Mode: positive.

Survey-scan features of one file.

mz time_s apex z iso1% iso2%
111.519 329 6.8e0 - - -
114.971 329 9.1e0 - - -
833.263 330 2.5e1 - - -
741.208 330 1.0e1 - - -
149.955 330 6.1e0 - - -
744.224 330 3.2e1 - - -
182.994 330 1.8e1 - - -
441.199 331 3.0e0 - - -
754.268 332 3.4e1 - - -
115.971 332 1.6e1 - - -
156.978 332 1.2e1 - - -
110.023 332 1.8e1 - - -
223.994 333 4.1e0 - - -
155.003 334 3.4e1 - - -
835.276 334 1.2e1 - - -
169.982 334 1.1e1 - - -
285.164 334 8.1e0 - - -
117.966 334 6.1e0 - - -
141.002 334 4.1e0 - - -
741.232 335 7.1e0 - - -
111.521 335 6.1e0 - - -
186.966 336 3.4e1 - - -
641.178 336 5.1e0 - - -
113.019 336 6.1e0 - - -
100.016 337 5.1e0 - - -
201.019 337 2.8e1 - - -
137.989 337 7.1e0 - - -
720.224 338 1.2e1 - - -
156.970 338 1.0e1 - - -
102.095 339 3.5e1 - - -
800.259 339 5.1e0 - - -
184.997 340 6.4e0 - - -
419.171 340 1.2e1 - - -
236.943 340 7.1e0 - - -
111.990 341 1.8e1 - - -
186.966 341 3.0e1 - - -
111.526 342 8.1e0 - - -
145.935 342 8.1e0 - - -
113.019 342 4.9e0 - - -
149.958 343 7.1e0 - - -
185.991 344 2.3e1 - - -
100.013 344 4.1e0 - - -
155.007 345 3.7e1 - - -
126.966 345 7.1e0 - - -
916.447 345 4.1e0 - - -
332.095 346 9.8e0 - - -
111.986 346 2.0e1 - - -
185.993 346 1.5e1 - - -
183.991 346 5.1e0 - - -
208.968 346 4.1e0 - - -
201.017 347 2.1e1 - - -
156.971 347 7.1e0 - - -
102.037 347 4.1e0 - - -
241.903 348 9.1e0 - - -
102.096 348 2.7e1 - - -
169.985 348 1.4e1 - - -
114.974 349 1.3e1 - - -
110.021 350 1.8e1 - - -
182.989 351 2.6e1 - - -
142.971 351 1.1e1 - - -
112.020 352 2.5e1 - - -
186.966 352 2.8e1 - - -
115.967 353 1.6e1 - - -
121.032 353 1.3e1 - - -
109.026 353 4.1e0 - - -
281.960 353 4.1e0 - - -
237.967 354 3.7e1 - - -
130.011 354 9.1e0 - - -
358.157 355 3.6e1 - - -
184.993 355 6.1e0 - - -
169.988 355 1.2e1 - - -
145.932 355 5.1e0 - - -
130.970 356 3.7e1 - - -
114.980 357 1.1e1 - - -
147.967 357 6.1e0 - - -
110.025 358 1.7e1 - - -
111.526 358 8.1e0 - - -
688.201 358 6.1e0 - - -
155.981 358 4.5e0 - - -
155.004 358 3.4e1 - - -
137.990 359 5.1e0 - - -
112.019 360 2.4e1 - - -
182.989 360 2.2e1 - - -
102.097 361 2.9e1 - - -
158.005 361 1.2e1 - - -
158.010 362 1.1e1 - - -
700.225 362 1.8e1 - - -
126.962 362 6.1e0 - - -
631.173 363 1.1e1 - - -
111.989 363 1.6e1 - - -
169.983 363 1.3e1 - - -
201.016 364 3.2e1 - - -
130.974 364 3.5e1 - - -
114.972 364 1.4e1 - - -
331.087 364 1.3e1 - - -
159.969 364 1.0e1 - - -
149.958 364 9.3e0 - - -
185.992 365 2.0e1 - - -
186.963 365 3.4e1 - - -
171.154 365 9.1e0 - - -
113.018 366 5.1e0 - - -
669.199 366 4.1e0 - - -
629.138 366 1.5e1 - - -
112.962 366 9.6e0 - - -
107.075 367 6.1e0 - - -
117.973 367 5.3e0 - - -
155.005 368 3.9e1 - - -
100.514 368 1.4e1 - - -
187.978 368 4.1e0 - - -
142.962 369 1.1e1 - - -
149.962 370 1.2e1 - - -
186.966 370 2.6e1 - - -
111.525 370 8.1e0 - - -
100.511 371 1.6e1 - - -
142.973 372 1.4e1 - - -
115.972 373 1.9e1 - - -
479.136 373 4.1e0 - - -
102.016 373 5.1e0 - - -
139.990 374 1.6e1 - - -
121.121 374 6.9e0 - - -
184.991 375 7.3e0 - - -
689.228 376 2.2e1 - - -
258.900 376 1.0e1 - - -
131.965 376 4.1e0 - - -
527.181 376 4.1e0 - - -
111.991 376 1.7e1 - - -
391.292 376 4.1e0 - - -
130.016 377 6.1e0 - - -
112.021 379 3.0e1 1 17 -
481.319 379 1.2e1 - - -
715.307 379 6.3e0 - - -
172.001 379 1.2e1 - - -
161.140 379 9.1e0 - - -
242.893 379 4.1e0 - - -
669.199 380 3.0e1 - - -
236.954 380 7.1e0 - - -
186.962 381 3.2e1 - - -
112.959 381 9.8e0 - - -
182.990 381 3.0e1 - - -
142.971 381 1.2e1 - - -
117.967 382 7.1e0 - - -
177.064 383 1.5e1 - - -
184.980 383 7.3e0 - - -
112.527 383 3.0e0 - - -
142.966 383 1.1e1 - - -
659.106 384 6.2e0 - - -
778.237 384 1.8e1 - - -
281.234 384 1.1e1 - - -
187.977 385 5.1e0 - - -
983.057 385 4.1e0 - - -
110.023 386 2.8e1 - - -
159.970 386 1.3e1 - - -
127.975 386 5.1e0 - - -
149.958 386 9.1e0 - - -
241.896 387 1.0e1 - - -
419.103 388 2.4e1 - - -
115.968 388 1.8e1 - - -
156.961 388 4.9e0 - - -
275.911 389 5.5e0 - - -
100.015 389 5.1e0 - - -
159.978 391 1.5e1 - - -
100.513 391 1.8e1 - - -
110.529 391 3.0e0 - - -
145.928 393 6.1e0 - - -
114.974 394 1.0e1 - - -
111.524 395 9.9e0 - - -
151.959 395 6.1e0 - - -
110.520 395 4.1e0 - - -
169.989 396 1.5e1 - - -
125.085 396 4.1e0 - - -
111.987 396 2.4e1 - - -
111.975 397 1.3e1 - - -
208.946 397 5.1e0 - - -
236.949 397 6.1e0 - - -
143.963 398 1.2e1 - - -
201.020 398 2.8e1 - - -
185.990 398 1.9e1 - - -
100.515 398 1.4e1 - - -
241.895 398 1.3e1 - - -
112.963 398 1.3e1 - - -
125.972 399 4.1e0 - - -
114.973 400 1.1e1 - - -
112.976 400 8.1e0 - - -
140.960 400 5.1e0 - - -
111.524 400 1.5e1 - - -
113.022 400 7.1e0 - - -
100.018 400 6.8e0 - - -
153.022 401 4.1e0 - - -
182.988 402 2.7e1 - - -
110.025 402 2.3e1 - - -
219.033 402 4.1e0 - - -
121.131 402 4.1e0 - - -
159.974 403 1.6e1 - - -
803.224 403 5.1e0 - - -
155.004 404 4.3e1 - - -
112.964 405 1.6e1 - - -
186.967 406 3.5e1 - - -
155.008 406 4.4e1 - - -
241.889 406 8.7e0 - - -
142.971 407 1.3e1 - - -
117.939 407 4.0e0 - - -
182.992 409 3.2e1 - - -
111.991 409 2.8e1 - - -
127.980 409 7.1e0 - - -
112.523 409 4.1e0 - - -
159.975 409 1.0e1 - - -
101.510 409 4.1e0 - - -
158.013 410 1.3e1 - - -
111.523 410 1.3e1 - - -
242.904 410 4.9e0 - - -
131.976 410 6.1e0 - - -
137.993 411 8.1e0 - - -
107.077 411 5.1e0 - - -
102.096 412 2.7e1 - - -
114.015 413 5.1e0 - - -
169.984 413 1.7e1 - - -
113.023 414 6.4e0 - - -
140.997 415 1.1e1 - - -
112.018 416 3.6e1 - - -
102.016 416 6.1e0 - - -
165.992 417 4.1e0 - - -
115.971 417 1.7e1 - - -
130.018 417 7.3e0 - - -
112.021 418 3.6e1 - - -
114.968 418 1.0e1 - - -
140.959 418 5.1e0 - - -
112.526 419 6.1e0 - - -
100.021 420 6.7e0 - - -
143.050 420 4.1e0 - - -
101.512 420 4.1e0 - - -
109.030 420 4.1e0 - - -
159.971 421 1.2e1 - - -
223.994 421 4.1e0 - - -
111.986 422 1.9e1 - - -
158.018 422 1.3e1 - - -
137.997 422 4.1e0 - - -
101.512 423 4.1e0 - - -
112.964 424 1.3e1 - - -
143.960 424 9.1e0 - - -
201.017 424 3.7e1 - - -
116.981 424 4.1e0 - - -
185.993 425 2.0e1 - - -
147.970 425 6.1e0 - - -
100.014 425 6.1e0 - - -
111.978 427 1.4e1 - - -
101.069 427 4.1e0 - - -
133.106 427 1.0e1 - - -
307.099 428 3.7e1 - - -
177.132 428 2.3e1 - - -
294.230 428 3.9e1 - - -
149.139 428 3.3e1 - - -
257.201 428 2.3e1 - - -
159.122 428 2.1e1 - - -
112.965 428 1.3e1 - - -
150.141 428 7.1e0 - - -
128.955 429 3.5e1 - - -
100.513 429 2.1e1 - - -
143.966 429 1.2e1 - - -
169.981 430 1.7e1 - - -
201.016 430 4.3e1 - - -
365.152 431 2.5e1 - - -
100.517 431 1.7e1 - - -
257.190 432 9.1e0 - - -
661.289 432 1.4e1 - - -
385.162 433 1.3e1 - - -
149.023 433 4.1e0 - - -
143.049 434 6.1e0 - - -
315.251 434 4.1e0 - - -
598.356 434 4.1e0 - - -
186.964 434 3.3e1 - - -
497.166 434 1.5e1 - - -
100.016 434 4.1e0 - - -
182.998 435 2.2e1 - - -
124.961 435 6.1e0 - - -
111.518 435 4.1e0 - - -
100.513 435 1.7e1 - - -
159.972 435 1.1e1 - - -
110.023 436 2.6e1 - - -
125.972 436 7.6e0 - - -
117.968 437 1.0e1 - - -
115.971 437 1.9e1 - - -
130.015 438 8.1e0 - - -
156.991 438 5.1e0 - - -
182.198 439 5.1e0 - - -
331.094 439 7.1e0 - - -
155.008 440 4.0e1 - - -
201.015 440 3.4e1 - - -
200.009 440 5.1e0 - - -
112.020 441 3.4e1 - - -
140.961 441 5.1e0 - - -
169.985 441 1.6e1 - - -
111.988 442 2.4e1 - - -
158.012 442 1.1e1 - - -
102.031 443 7.1e0 - - -
112.960 443 6.1e0 - - -
110.528 443 5.6e0 - - -
241.891 443 1.8e1 - - -
149.958 443 9.1e0 - - -
127.982 443 5.1e0 - - -
143.966 444 1.5e1 - - -
159.973 444 9.1e0 - - -
107.075 444 4.1e0 - - -
144.989 444 5.2e0 - - -
101.071 445 3.2e0 - - -
176.980 445 6.1e0 - - -
113.023 445 5.1e0 - - -
185.995 446 2.2e1 - - -
147.978 446 1.0e1 - - -
114.973 447 1.0e1 - - -
102.514 447 5.1e0 - - -
283.075 449 1.7e1 - - -
238.072 449 1.3e1 - - -
156.016 449 5.1e0 - - -
165.993 449 4.1e0 - - -
165.136 449 3.7e1 - - -
115.969 449 1.7e1 - - -
171.154 449 7.1e0 - - -
158.016 450 9.1e0 - - -
114.980 450 7.1e0 - - -
110.522 450 6.1e0 - - -
125.082 450 5.1e0 - - -
159.969 450 1.0e1 - - -
127.976 450 4.1e0 - - -
139.996 451 2.0e1 - - -
142.982 451 7.9e0 - - -
102.030 451 7.1e0 - - -
155.003 452 3.9e1 - - -
159.127 453 3.4e1 - - -
159.975 453 1.0e1 - - -
213.156 453 3.2e1 - - -
196.151 453 2.6e1 - - -
159.124 453 2.4e1 - - -
115.968 453 1.7e1 - - -
133.111 453 1.6e1 - - -
369.198 453 1.3e1 - - -
130.014 453 8.1e0 - - -
177.135 454 2.4e1 - - -
111.525 454 1.1e1 - - -
126.962 454 9.1e0 - - -
612.299 454 1.9e1 - - -
182.991 455 2.9e1 - - -
186.964 455 2.9e1 - - -
278.226 455 2.8e1 - - -
147.120 455 2.7e1 - - -
171.108 455 1.3e1 - - -
157.003 455 7.1e0 - - -
264.070 455 5.2e0 - - -
117.967 456 1.0e1 - - -
367.166 456 1.6e1 - - -
201.017 457 2.8e1 - - -
308.106 457 1.0e1 - - -
483.255 459 3.0e1 - - -
135.122 459 1.9e1 - - -
271.094 459 3.8e1 - - -
112.024 459 2.9e1 - - -
107.091 459 1.0e1 - - -
272.101 459 8.7e0 - - -
569.368 459 8.1e0 - - -
199.999 459 4.5e0 - - -
275.074 459 4.1e0 - - -
135.127 460 1.5e1 - - -
119.093 460 1.2e1 - - -
389.177 460 1.1e1 - - -
105.074 460 8.9e0 - - -
137.139 460 2.0e1 - - -
109.109 460 8.1e0 - - -
149.140 461 1.6e1 - - -
140.998 461 8.1e0 - - -
101.077 462 6.1e0 - - -
112.523 462 6.1e0 - - -
111.523 463 1.2e1 - - -
138.001 463 6.7e0 - - -
139.994 463 1.6e1 - - -
145.937 463 7.3e0 - - -
100.017 464 5.1e0 - - -
202.019 464 7.1e0 - - -
269.094 465 3.0e1 - - -
186.963 465 2.8e1 - - -
155.008 465 4.1e1 - - -
238.078 466 3.3e1 - - -
201.020 466 2.8e1 - - -
119.088 466 8.7e0 - - -
102.036 466 6.4e0 - - -
110.024 466 2.6e1 - - -
111.988 466 1.8e1 - - -
110.525 466 6.1e0 - - -
105.070 466 5.1e0 - - -
102.096 467 2.4e1 - - -
100.514 467 2.0e1 - - -
160.995 467 5.1e0 - - -
111.528 468 1.4e1 - - -
111.984 469 2.0e1 - - -
169.986 469 1.7e1 - - -
184.992 469 1.3e1 - - -
116.974 469 4.6e0 - - -
176.980 469 4.1e0 - - -
112.020 469 4.2e1 - - -
185.990 469 1.9e1 - - -
115.966 469 1.6e1 - - -
112.518 469 8.1e0 - - -
